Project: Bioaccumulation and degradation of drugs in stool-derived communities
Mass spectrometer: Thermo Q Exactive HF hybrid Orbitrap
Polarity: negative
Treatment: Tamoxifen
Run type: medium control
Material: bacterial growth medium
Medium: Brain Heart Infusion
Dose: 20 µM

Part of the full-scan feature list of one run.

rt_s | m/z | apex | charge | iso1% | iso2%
44 | 320.074 | 3.0e5 | - | - | -
44 | 144.959 | 2.4e5 | - | - | -
44 | 227.140 | 2.2e5 | - | - | -
44 | 280.130 | 2.2e5 | - | - | -
44 | 102.055 | 2.1e5 | - | - | -
44 | 232.975 | 2.0e5 | - | - | -
44 | 100.076 | 1.5e5 | - | - | -
44 | 197.093 | 1.5e5 | - | - | -
44 | 209.066 | 3.7e5 | - | - | -
44 | 405.199 | 2.9e5 | - | - | -
44 | 112.040 | 2.3e5 | - | - | -
44 | 179.001 | 2.0e5 | - | - | -
44 | 417.199 | 1.6e5 | - | - | -
44 | 305.216 | 1.3e5 | - | - | -
44 | 218.013 | 9.6e5 | - | - | -
44 | 216.056 | 4.6e5 | - | - | -
44 | 292.115 | 3.3e5 | - | - | -
44 | 368.219 | 1.4e5 | - | - | -
45 | 131.034 | 1.4e6 | - | - | -
45 | 250.072 | 6.7e5 | - | - | -
45 | 125.035 | 4.8e5 | - | - | -
45 | 175.097 | 4.7e5 | - | - | -
45 | 184.097 | 4.0e5 | - | - | -
45 | 268.060 | 3.4e5 | - | - | -
45 | 286.120 | 3.3e5 | - | - | -
45 | 246.078 | 3.0e5 | - | - | -
45 | 342.172 | 2.8e5 | - | - | -
45 | 170.045 | 2.4e5 | - | - | -
45 | 190.017 | 2.4e5 | - | - | -
45 | 233.028 | 1.7e5 | - | - | -
45 | 289.121 | 1.5e5 | - | - | -
45 | 242.093 | 1.4e5 | - | - | -
45 | 335.974 | 1.3e5 | - | - | -
45 | 119.034 | 1.4e6 | - | - | -
45 | 71.013 | 5.1e5 | - | - | -
45 | 527.252 | 4.9e5 | 1 | 28 | -
45 | 155.011 | 4.5e5 | - | - | -
45 | 113.007 | 3.7e5 | - | - | -
45 | 147.026 | 3.4e5 | - | - | -
45 | 152.035 | 2.9e5 | - | - | -
45 | 249.098 | 2.2e5 | - | - | -
45 | 291.200 | 2.1e5 | - | - | -
45 | 385.189 | 1.6e5 | - | - | -
45 | 99.008 | 1.4e5 | - | - | -
45 | 139.003 | 1.3e5 | - | - | -
46 | 246.067 | 7.2e5 | - | - | -
46 | 245.093 | 5.5e5 | - | - | -
46 | 303.125 | 4.2e5 | - | - | -
46 | 332.125 | 2.7e5 | - | - | -
46 | 162.839 | 2.6e5 | - | - | -
46 | 386.198 | 2.0e5 | - | - | -
46 | 157.008 | 1.4e5 | - | - | -
46 | 94.994 | 1.2e6 | - | - | -
46 | 250.109 | 9.7e5 | 1 | 16 | -
46 | 290.034 | 4.3e5 | - | - | -
46 | 208.061 | 4.1e5 | - | - | -
46 | 216.930 | 3.7e5 | - | - | -
46 | 243.099 | 3.7e5 | - | - | -
46 | 127.000 | 3.6e5 | - | - | -
46 | 112.964 | 2.4e5 | - | - | -
46 | 277.184 | 2.2e5 | - | - | -
46 | 145.031 | 2.1e5 | - | - | -
46 | 299.016 | 1.8e5 | - | - | -
46 | 289.141 | 1.6e5 | - | - | -
46 | 281.026 | 1.4e5 | - | - | -
46 | 156.996 | 1.4e5 | - | - | -
46 | 319.039 | 1.3e5 | - | - | -
47 | 253.002 | 1.4e6 | 1 | 14 | -
47 | 87.044 | 9.2e5 | - | - | -
47 | 411.103 | 3.8e5 | - | - | -
47 | 230.960 | 2.2e5 | - | - | -
47 | 193.054 | 1.4e5 | - | - | -
47 | 434.198 | 1.4e5 | - | - | -
47 | 317.078 | 1.3e5 | - | - | -
47 | 173.056 | 2.8e5 | - | - | -
47 | 303.084 | 2.8e5 | - | - | -
47 | 134.864 | 1.6e5 | - | - | -
47 | 289.074 | 1.4e5 | - | - | -
47 | 348.170 | 1.4e5 | - | - | -
47 | 193.035 | 1.3e5 | - | - | -
47 | 159.066 | 1.2e5 | - | - | -
47 | 358.167 | 3.7e5 | - | - | -
47 | 237.041 | 2.8e5 | - | - | -
47 | 221.056 | 2.7e5 | - | - | -
47 | 213.124 | 1.8e5 | - | - | -
47 | 345.135 | 1.7e5 | - | - | -
47 | 293.055 | 1.6e5 | - | - | -
48 | 376.157 | 1.1e6 | 1 | 21 | -
48 | 329.013 | 8.2e5 | 1 | 17 | -
48 | 389.154 | 7.4e5 | - | - | -
48 | 232.119 | 7.1e5 | - | - | -
48 | 201.088 | 6.3e5 | - | - | -
48 | 297.075 | 3.6e5 | - | - | -
48 | 496.283 | 3.5e5 | - | - | -
48 | 317.125 | 3.4e5 | - | - | -
48 | 269.151 | 2.8e5 | - | - | -
48 | 154.050 | 2.6e5 | - | - | -
48 | 345.921 | 2.6e5 | - | - | -
48 | 183.780 | 2.3e5 | - | - | -
48 | 311.125 | 2.1e5 | - | - | -
48 | 240.088 | 2.0e5 | - | - | -
48 | 182.388 | 2.0e5 | - | - | -
48 | 133.991 | 1.5e5 | - | - | -
48 | 285.182 | 1.4e5 | - | - | -
48 | 457.068 | 1.3e5 | - | - | -
48 | 309.101 | 1.4e6 | 1 | 22 | -
48 | 301.141 | 1.3e6 | 1 | 13 | -
48 | 219.059 | 7.4e5 | - | - | -
48 | 251.070 | 7.0e5 | - | - | -
48 | 362.141 | 4.5e5 | - | - | -
48 | 283.007 | 4.4e5 | - | - | -
48 | 184.080 | 4.0e5 | - | - | -
48 | 189.040 | 3.9e5 | - | - | -
48 | 366.166 | 3.7e5 | - | - | -
48 | 257.078 | 3.7e5 | - | - | -
48 | 169.017 | 3.0e5 | - | - | -
48 | 467.097 | 2.9e5 | - | - | -
48 | 509.209 | 2.9e5 | - | - | -
48 | 266.115 | 2.6e5 | - | - | -
48 | 233.012 | 2.6e5 | - | - | -
48 | 370.016 | 2.6e5 | - | - | -
48 | 420.182 | 2.4e5 | - | - | -
48 | 195.077 | 2.4e5 | - | - | -
48 | 441.168 | 2.3e5 | - | - | -
48 | 427.225 | 2.2e5 | - | - | -
48 | 260.078 | 2.2e5 | - | - | -
48 | 196.097 | 2.1e5 | - | - | -
48 | 363.145 | 2.0e5 | - | - | -
48 | 394.198 | 1.9e5 | - | - | -
48 | 179.034 | 1.8e5 | - | - | -
48 | 284.134 | 1.7e5 | - | - | -
48 | 245.049 | 1.7e5 | - | - | -
48 | 439.257 | 1.6e5 | - | - | -
48 | 94.029 | 1.4e5 | - | - | -
48 | 165.066 | 1.4e5 | - | - | -
48 | 193.062 | 1.3e5 | - | - | -
49 | 84.950 | 1.1e6 | - | - | -
49 | 374.144 | 9.4e5 | 1 | 20 | -
49 | 153.041 | 7.4e5 | - | - | -
49 | 255.135 | 6.4e5 | - | - | -
49 | 328.157 | 5.1e5 | - | - | -
49 | 324.010 | 3.9e5 | - | - | -
49 | 197.056 | 3.8e5 | - | - | -
49 | 156.030 | 3.4e5 | - | - | -
49 | 102.019 | 3.1e5 | - | - | -
49 | 308.955 | 2.6e5 | - | - | -
49 | 157.050 | 2.6e5 | - | - | -
49 | 491.251 | 2.5e5 | - | - | -
49 | 315.922 | 2.4e5 | - | - | -
49 | 226.018 | 2.3e5 | - | - | -
49 | 413.209 | 2.3e5 | - | - | -
49 | 179.038 | 2.2e5 | - | - | -
49 | 290.107 | 2.1e5 | - | - | -
49 | 372.183 | 2.1e5 | - | - | -
49 | 229.083 | 2.0e5 | - | - | -
49 | 267.010 | 1.8e5 | - | - | -
49 | 258.135 | 1.7e5 | - | - | -
49 | 134.060 | 1.7e5 | - | - | -
49 | 187.061 | 1.7e5 | - | - | -
49 | 154.998 | 1.7e5 | - | - | -
49 | 172.991 | 1.6e5 | - | - | -
49 | 252.037 | 1.5e5 | - | - | -
49 | 79.956 | 1.5e5 | - | - | -
49 | 319.002 | 1.5e5 | - | - | -
49 | 263.035 | 1.5e5 | - | - | -
49 | 395.034 | 1.5e5 | - | - | -
49 | 241.041 | 1.5e5 | - | - | -
49 | 285.146 | 1.4e5 | - | - | -
49 | 208.010 | 1.4e5 | - | - | -
49 | 242.067 | 1.2e5 | - | - | -
49 | 216.088 | 1.4e6 | 1 | 12 | -
49 | 229.119 | 1.4e6 | 1 | 14 | -
49 | 151.006 | 9.8e5 | - | - | -
49 | 243.135 | 9.8e5 | 1 | 15 | -
49 | 480.172 | 9.7e5 | 1 | 21 | -
49 | 331.156 | 8.5e5 | - | - | -
49 | 295.109 | 6.0e5 | 1 | 19 | -
49 | 187.941 | 5.5e5 | - | - | -
49 | 389.052 | 5.4e5 | - | - | -
49 | 357.167 | 5.3e5 | - | - | -
49 | 248.060 | 4.7e5 | - | - | -
49 | 138.055 | 4.3e5 | - | - | -
49 | 227.089 | 4.1e5 | - | - | -
49 | 211.008 | 3.8e5 | - | - | -
49 | 325.141 | 3.4e5 | - | - | -
49 | 232.028 | 3.3e5 | - | - | -
49 | 148.043 | 3.0e5 | - | - | -
49 | 303.099 | 2.7e5 | - | - | -
49 | 410.210 | 2.5e5 | - | - | -
49 | 171.029 | 2.3e5 | - | - | -
49 | 281.115 | 2.3e5 | - | - | -
49 | 212.092 | 2.0e5 | - | - | -
49 | 132.867 | 1.9e5 | - | - | -
49 | 246.044 | 1.8e5 | - | - | -
49 | 239.997 | 1.8e5 | - | - | -
49 | 228.088 | 1.7e5 | - | - | -
49 | 304.048 | 1.6e5 | - | - | -
49 | 124.076 | 1.6e5 | - | - | -
49 | 316.119 | 1.6e5 | - | - | -
49 | 381.019 | 1.5e5 | - | - | -
